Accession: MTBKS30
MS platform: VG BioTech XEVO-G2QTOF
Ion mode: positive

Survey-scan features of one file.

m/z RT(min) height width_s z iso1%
231.051 4.39 1.6e2 5 - -
143.068 4.39 1.3e2 8 - -
437.254 4.40 2.8e2 5 - -
593.223 4.40 1.5e2 3 - -
158.002 4.41 4.9e2 16 - -
467.232 4.41 4.4e2 4 - -
455.276 4.41 3.3e2 5 - -
576.279 4.41 3.0e2 4 - -
340.191 4.41 2.3e2 6 - -
814.288 4.41 2.0e2 6 - -
233.157 4.41 1.7e2 8 - -
165.089 4.41 1.6e2 3 - -
199.149 4.41 1.6e2 17 - -
627.285 4.42 4.5e2 4 - -
449.212 4.42 2.4e2 4 - -
457.273 4.42 1.7e2 3 - -
518.344 4.42 1.4e2 7 - -
567.237 4.43 3.9e2 3 - -
423.281 4.43 3.7e2 7 - -
442.311 4.43 1.7e2 6 - -
536.243 4.43 1.6e2 4 - -
471.263 4.43 1.6e2 13 - -
441.310 4.43 3.1e2 7 - -
613.222 4.43 2.9e2 3 - -
737.337 4.43 2.7e2 5 1 57
182.985 4.43 1.5e2 11 - -
441.295 4.44 5.1e2 5 - -
377.164 4.44 4.3e2 3 - -
253.182 4.44 3.6e2 6 - -
753.335 4.44 3.3e2 3 - -
371.210 4.44 3.3e2 7 - -
605.254 4.44 2.8e2 2 - -
455.264 4.44 2.4e2 2 - -
220.178 4.44 1.8e2 8 - -
109.101 4.44 1.7e2 18 - -
531.204 4.44 1.7e2 3 - -
163.148 4.44 2.2e2 2 - -
550.222 4.44 2.2e2 2 - -
159.117 4.44 2.1e2 3 - -
130.969 4.44 1.6e2 2 - -
329.249 4.44 1.3e2 3 - -
368.162 4.45 3.9e2 3 - -
409.159 4.45 3.8e2 7 - -
1357.173 4.45 2.6e2 2 1 86
887.430 4.45 2.5e2 4 1 48
339.114 4.45 2.4e2 5 - -
607.259 4.45 2.3e2 4 - -
307.141 4.45 2.2e2 2 - -
130.007 4.45 2.2e2 18 - -
186.955 4.45 2.2e2 3 - -
640.296 4.45 1.7e2 2 - -
604.259 4.45 7.2e2 3 1 27
421.275 4.45 4.9e2 8 - -
235.170 4.45 4.4e2 3 - -
210.154 4.45 1.8e2 7 - -
192.142 4.45 1.8e2 11 - -
492.200 4.45 1.7e2 2 - -
622.262 4.46 5.7e2 2 - -
457.294 4.46 4.1e2 7 - -
455.284 4.46 2.9e2 5 - -
933.274 4.46 1.9e2 5 - -
171.992 4.46 1.8e2 3 - -
143.039 4.46 1.3e2 20 - -
573.373 4.46 1.3e2 3 - -
459.299 4.47 7.7e2 5 - -
621.349 4.47 3.1e2 7 - -
1357.509 4.47 2.1e2 3 - -
112.016 4.47 1.9e2 5 - -
199.145 4.47 1.5e2 4 - -
1018.389 4.47 1.5e2 4 - -
439.285 4.47 4.2e2 4 - -
437.258 4.47 2.0e2 2 - -
1018.644 4.47 1.8e2 7 - -
421.268 4.48 7.1e2 7 - -
679.368 4.48 3.0e2 4 - -
197.117 4.48 2.7e2 4 - -
666.402 4.48 1.5e2 4 - -
210.159 4.48 1.3e2 6 - -
133.100 4.49 7.1e2 5 - -
237.185 4.49 3.6e2 5 - -
609.305 4.49 2.8e2 6 - -
441.283 4.49 2.8e2 6 - -
344.145 4.49 2.2e2 4 - -
712.266 4.49 2.0e2 3 - -
640.272 4.49 1.8e2 8 - -
175.148 4.51 7.0e2 6 1 19
459.227 4.51 6.4e2 5 - -
595.300 4.51 3.5e2 13 - -
110.019 4.51 3.2e2 4 - -
137.095 4.51 2.5e2 5 - -
299.164 4.51 1.7e2 14 - -
135.116 4.53 4.2e2 5 - -
611.309 4.53 4.0e2 4 - -
739.358 4.53 3.6e2 6 - -
119.083 4.53 3.0e2 5 - -
130.966 4.53 2.6e2 23 - -
551.230 4.55 7.3e2 7 1 38
147.114 4.55 3.9e2 12 - -
588.269 4.55 3.0e2 12 - -
469.254 4.55 2.8e2 6 - -
